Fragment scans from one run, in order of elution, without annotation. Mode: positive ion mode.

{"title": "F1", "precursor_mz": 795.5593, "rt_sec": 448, "ms2": [[133.089, 999]]}

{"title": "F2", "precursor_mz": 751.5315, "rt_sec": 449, "ms2": [[749.291, 999], [578.148, 624], [579.168, 396], [377.136, 280], [395.138, 259], [592.431, 252], [226.952, 249], [580.171, 245], [396.151, 208]]}

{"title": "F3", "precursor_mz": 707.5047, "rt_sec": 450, "ms2": [[707.493, 999]]}

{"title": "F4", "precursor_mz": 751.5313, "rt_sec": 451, "ms2": [[592.439, 999], [579.169, 934], [548.263, 832], [578.149, 794], [749.299, 781], [644.262, 768]]}

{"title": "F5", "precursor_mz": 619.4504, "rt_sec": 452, "ms2": [[540.007, 999], [477.989, 433], [558.017, 350], [455.989, 212], [393.970, 201], [475.993, 183], [415.974, 144], [413.975, 117], [541.013, 100], [351.961, 84]]}

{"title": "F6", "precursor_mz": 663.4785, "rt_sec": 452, "ms2": [[381.182, 999], [393.190, 950], [459.103, 934], [479.248, 934]]}

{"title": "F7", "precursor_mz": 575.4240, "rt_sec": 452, "ms2": [[535.266, 999], [101.003, 401], [367.160, 313]]}

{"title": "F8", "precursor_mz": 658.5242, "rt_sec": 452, "ms2": [[133.083, 999], [89.060, 865], [459.277, 628], [221.142, 470], [461.290, 376], [605.379, 346]]}

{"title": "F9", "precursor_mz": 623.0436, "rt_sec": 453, "ms2": [[540.005, 999], [619.438, 592], [477.987, 396], [620.439, 378], [558.015, 343], [393.971, 170], [475.994, 163], [455.988, 150], [413.975, 127], [415.974, 126]]}

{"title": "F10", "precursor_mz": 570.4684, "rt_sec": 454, "ms2": [[133.085, 999], [89.060, 525], [177.115, 270], [90.060, 201], [80.948, 181], [547.358, 178]]}

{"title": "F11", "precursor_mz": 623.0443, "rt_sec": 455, "ms2": [[540.007, 999], [558.015, 315], [477.989, 293], [475.992, 247], [619.441, 224], [415.971, 178], [541.015, 178], [393.969, 163], [455.988, 154], [620.445, 140]]}

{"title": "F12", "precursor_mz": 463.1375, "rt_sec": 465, "ms2": [[225.044, 999], [299.061, 557], [223.064, 382], [207.033, 309], [224.065, 286], [281.050, 279], [300.062, 230], [301.057, 201], [227.020, 192], [226.042, 172]]}

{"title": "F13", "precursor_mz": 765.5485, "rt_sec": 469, "ms2": [[765.539, 999], [358.280, 72], [226.949, 65], [731.397, 60], [372.904, 55]]}

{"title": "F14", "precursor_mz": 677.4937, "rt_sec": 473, "ms2": [[603.361, 999], [422.998, 933]]}

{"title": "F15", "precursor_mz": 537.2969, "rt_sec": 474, "ms2": [[509.291, 999], [510.290, 381], [522.263, 164], [437.269, 161], [145.084, 111], [422.246, 87], [511.297, 86], [493.220, 65], [438.269, 64], [508.247, 57]]}

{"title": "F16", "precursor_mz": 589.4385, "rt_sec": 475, "ms2": [[531.255, 999], [324.886, 865], [548.193, 707]]}

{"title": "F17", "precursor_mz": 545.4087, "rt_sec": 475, "ms2": [[59.052, 999], [209.077, 968], [406.279, 876]]}

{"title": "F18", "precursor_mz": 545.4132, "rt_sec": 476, "ms2": [[545.404, 999], [545.302, 24]]}

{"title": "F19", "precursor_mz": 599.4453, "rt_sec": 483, "ms2": [[337.205, 999], [319.196, 406], [338.207, 310], [355.216, 121], [320.199, 107], [355.260, 50], [356.262, 43], [531.273, 37]]}

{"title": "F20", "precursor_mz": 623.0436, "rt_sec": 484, "ms2": [[540.006, 999], [477.992, 354], [558.017, 329], [393.970, 193], [455.989, 159], [475.998, 139], [415.972, 129], [413.980, 122], [351.962, 96], [541.003, 85]]}

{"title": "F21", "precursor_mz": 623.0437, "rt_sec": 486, "ms2": [[540.005, 999], [477.986, 441], [558.016, 360], [475.994, 307], [455.987, 205], [393.973, 186], [415.972, 183], [413.976, 142], [331.952, 138], [457.985, 105]]}

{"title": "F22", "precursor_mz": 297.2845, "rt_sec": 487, "ms2": [[93.070, 999], [69.070, 932], [95.086, 899], [107.085, 732], [121.101, 657], [79.054, 650], [81.070, 626], [83.086, 614], [135.115, 568], [97.101, 514]]}

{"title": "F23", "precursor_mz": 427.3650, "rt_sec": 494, "ms2": [[165.091, 999], [205.122, 241], [149.095, 235], [163.110, 140], [203.106, 130], [177.090, 117], [177.127, 81], [201.164, 81], [191.107, 78], [166.095, 77]]}

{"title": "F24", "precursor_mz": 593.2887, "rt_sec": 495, "ms2": [[533.257, 999], [565.245, 309], [477.398, 294]]}

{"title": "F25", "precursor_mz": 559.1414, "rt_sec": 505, "ms2": [[357.069, 999], [73.047, 767], [225.059, 747], [224.063, 657], [223.065, 543], [358.071, 477], [299.065, 449], [356.067, 432], [285.010, 401], [301.212, 373]]}

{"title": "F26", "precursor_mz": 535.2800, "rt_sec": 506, "ms2": [[355.070, 999], [285.010, 835], [299.061, 716], [225.041, 560], [223.063, 507], [507.281, 443], [266.999, 374], [356.073, 357], [509.291, 351], [371.101, 349]]}

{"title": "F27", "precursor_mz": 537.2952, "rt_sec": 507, "ms2": [[535.272, 999], [223.062, 357], [355.069, 250], [285.008, 167], [91.056, 122], [299.063, 120], [357.064, 104], [437.272, 103], [225.045, 93], [73.047, 91]]}

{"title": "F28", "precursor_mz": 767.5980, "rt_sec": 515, "ms2": [[357.280, 999], [355.264, 318], [358.283, 131], [729.551, 114], [373.274, 98], [309.257, 69], [730.546, 66], [339.267, 47], [356.265, 42], [223.165, 32]]}

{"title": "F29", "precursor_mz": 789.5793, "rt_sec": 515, "ms2": [[787.549, 999], [367.141, 97]]}

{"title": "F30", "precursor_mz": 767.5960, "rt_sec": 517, "ms2": [[357.278, 999], [358.280, 292], [355.264, 211], [730.549, 75], [123.117, 52], [309.260, 48], [373.273, 41], [339.268, 41], [356.270, 38], [359.296, 37]]}

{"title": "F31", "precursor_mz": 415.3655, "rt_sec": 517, "ms2": [[151.076, 999], [177.091, 163], [191.107, 138], [205.122, 120], [152.077, 98], [123.081, 62], [192.111, 48], [153.079, 45], [91.051, 41], [273.227, 38]]}

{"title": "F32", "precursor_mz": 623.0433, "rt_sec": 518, "ms2": [[540.006, 999], [558.016, 348], [393.970, 251], [477.992, 242], [455.989, 197], [475.992, 163], [413.978, 128], [457.981, 76], [351.961, 75], [331.950, 73]]}

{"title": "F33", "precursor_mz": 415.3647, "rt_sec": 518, "ms2": [[151.075, 999], [191.110, 316], [152.080, 188], [123.078, 168], [177.088, 75], [95.087, 73], [205.121, 63], [176.083, 54], [111.043, 45]]}

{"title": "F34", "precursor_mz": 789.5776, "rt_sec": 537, "ms2": [[530.694, 999]]}

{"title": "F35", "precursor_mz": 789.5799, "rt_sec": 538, "ms2": [[216.921, 999], [415.275, 960], [357.276, 921], [329.248, 908], [787.381, 805], [358.275, 792], [327.105, 779]]}

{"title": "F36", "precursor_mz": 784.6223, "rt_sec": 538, "ms2": [[357.285, 999], [358.282, 468], [359.290, 189], [237.105, 177], [781.480, 165], [524.728, 154], [749.559, 149], [781.555, 144], [781.615, 139], [649.717, 137]]}

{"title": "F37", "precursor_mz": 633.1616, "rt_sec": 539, "ms2": [[357.072, 999], [223.065, 724], [355.068, 705], [356.073, 582], [361.025, 334], [224.064, 324], [267.000, 268], [287.018, 256], [373.102, 244], [358.070, 232]]}

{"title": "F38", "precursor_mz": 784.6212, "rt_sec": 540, "ms2": [[357.278, 999], [358.282, 726], [781.021, 280], [342.772, 246]]}

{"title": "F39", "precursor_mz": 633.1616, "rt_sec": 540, "ms2": [[357.067, 999], [356.068, 959], [223.065, 794], [285.010, 590], [373.096, 562], [355.072, 491], [225.062, 422], [302.059, 417], [359.026, 370], [361.033, 353]]}

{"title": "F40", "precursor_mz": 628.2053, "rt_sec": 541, "ms2": [[355.071, 999], [356.068, 392], [299.060, 309], [223.062, 307], [359.029, 302], [285.010, 239], [371.099, 236], [357.070, 172], [225.045, 149], [281.050, 134]]}

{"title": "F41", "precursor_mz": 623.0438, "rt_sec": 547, "ms2": [[540.006, 999], [477.991, 357], [558.015, 286], [393.972, 212], [475.998, 203], [455.990, 197], [415.969, 119], [413.976, 105], [541.012, 87], [395.965, 69]]}

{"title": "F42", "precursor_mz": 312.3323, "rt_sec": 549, "ms2": [[102.092, 999], [88.076, 940], [116.106, 489], [130.125, 468], [184.891, 447], [83.084, 431], [186.182, 414], [109.102, 406], [100.076, 393], [74.059, 355]]}

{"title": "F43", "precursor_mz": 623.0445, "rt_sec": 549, "ms2": [[540.006, 999], [477.989, 328], [558.017, 271], [475.997, 153], [413.974, 117], [331.956, 114], [541.011, 106], [415.977, 105], [455.986, 96], [393.970, 84]]}

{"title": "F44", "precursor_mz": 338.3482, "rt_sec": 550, "ms2": [[83.085, 999], [69.070, 681], [135.116, 461], [93.070, 450], [95.085, 439], [81.070, 409], [97.100, 387], [121.102, 339], [107.084, 332], [109.102, 311]]}

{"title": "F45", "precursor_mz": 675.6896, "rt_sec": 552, "ms2": [[338.342, 999], [321.315, 251], [339.345, 249], [303.305, 183], [135.117, 56], [322.322, 46], [111.117, 45], [149.132, 41], [83.085, 40], [114.092, 39]]}

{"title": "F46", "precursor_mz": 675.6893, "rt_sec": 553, "ms2": [[338.342, 999], [339.345, 290], [321.315, 258], [303.306, 157], [97.100, 78], [322.321, 73], [83.086, 60], [111.116, 59], [128.108, 54], [304.308, 43]]}

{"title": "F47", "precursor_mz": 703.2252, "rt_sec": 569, "ms2": [[355.071, 999], [371.103, 460], [356.072, 409], [299.063, 394], [359.028, 358], [223.065, 298], [429.089, 228], [430.093, 192], [357.068, 178], [285.013, 162]]}

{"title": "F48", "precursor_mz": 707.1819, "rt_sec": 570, "ms2": [[356.071, 999], [357.065, 879], [355.071, 846], [361.023, 787], [372.103, 524], [223.062, 521], [299.058, 485], [301.055, 426], [358.068, 368], [298.097, 326]]}

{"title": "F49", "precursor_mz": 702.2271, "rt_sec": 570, "ms2": [[355.072, 999], [359.028, 522], [299.061, 495], [356.069, 433], [285.008, 364], [223.065, 334], [371.103, 316], [429.088, 316], [357.073, 211], [372.107, 206]]}

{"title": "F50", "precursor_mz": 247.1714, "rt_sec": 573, "ms2": [[124.086, 999], [148.086, 182], [107.060, 153], [83.061, 101], [165.116, 74], [76.933, 61], [149.088, 59], [195.876, 49], [189.115, 46], [118.970, 43]]}

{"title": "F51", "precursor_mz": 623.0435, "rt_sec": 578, "ms2": [[540.006, 999], [558.021, 383], [477.988, 336], [393.971, 199], [455.988, 131], [475.993, 126], [541.010, 122], [413.981, 115], [415.972, 85], [331.956, 82]]}

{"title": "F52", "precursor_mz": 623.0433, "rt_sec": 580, "ms2": [[540.008, 999], [477.990, 327], [558.019, 308], [475.992, 199], [455.986, 197], [393.970, 173], [413.980, 119], [415.974, 116], [331.955, 105], [541.010, 99]]}

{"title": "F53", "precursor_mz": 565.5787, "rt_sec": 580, "ms2": [[310.311, 999], [282.280, 585], [299.305, 278], [311.315, 234], [327.335, 212], [283.285, 167], [281.296, 150], [309.327, 95], [300.301, 59], [563.338, 50]]}

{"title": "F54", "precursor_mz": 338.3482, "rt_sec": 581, "ms2": [[83.086, 999], [69.070, 943], [95.085, 773], [97.100, 730], [81.070, 677], [97.065, 535], [100.075, 521], [114.091, 497], [79.055, 461], [121.102, 435]]}

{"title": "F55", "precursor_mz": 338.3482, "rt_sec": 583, "ms2": [[83.086, 999], [97.101, 651], [95.085, 624], [93.070, 574], [69.069, 474], [81.070, 438], [107.087, 414], [97.065, 384], [100.075, 364], [135.116, 333]]}

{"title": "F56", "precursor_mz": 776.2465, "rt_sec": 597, "ms2": [[355.069, 999], [371.104, 746], [223.066, 396], [299.059, 329], [356.069, 294], [359.027, 285], [429.088, 275], [372.100, 257], [430.087, 256], [373.099, 211]]}

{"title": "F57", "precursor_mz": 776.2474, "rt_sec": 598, "ms2": [[355.070, 999], [371.102, 475], [356.070, 359], [299.064, 339], [223.064, 323], [429.086, 307], [359.027, 273], [372.102, 230], [281.051, 210], [357.070, 197]]}

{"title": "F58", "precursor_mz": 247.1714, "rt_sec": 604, "ms2": [[124.087, 999], [107.060, 146], [148.084, 119], [76.932, 104], [125.090, 79], [165.113, 58], [117.958, 50]]}

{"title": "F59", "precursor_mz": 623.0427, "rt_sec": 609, "ms2": [[540.006, 999], [558.019, 359], [477.988, 304], [393.971, 180], [475.995, 158], [455.991, 145], [331.956, 101], [415.971, 96], [541.006, 92], [413.979, 88]]}

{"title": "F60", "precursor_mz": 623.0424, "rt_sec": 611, "ms2": [[540.006, 999], [477.990, 407], [558.018, 288], [475.990, 234], [393.967, 212], [455.986, 187], [541.013, 136], [415.969, 130], [413.977, 122], [331.955, 89]]}

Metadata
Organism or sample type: Homo sapiens
Instrument: maXis
Preparation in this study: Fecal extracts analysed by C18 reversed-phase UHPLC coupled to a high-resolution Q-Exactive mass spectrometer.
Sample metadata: clinical group: healthy; material: feces
Study: IBD Severity Part 2 Human Samples
Keywords: Human, IBD, Fecal, Serum
Repository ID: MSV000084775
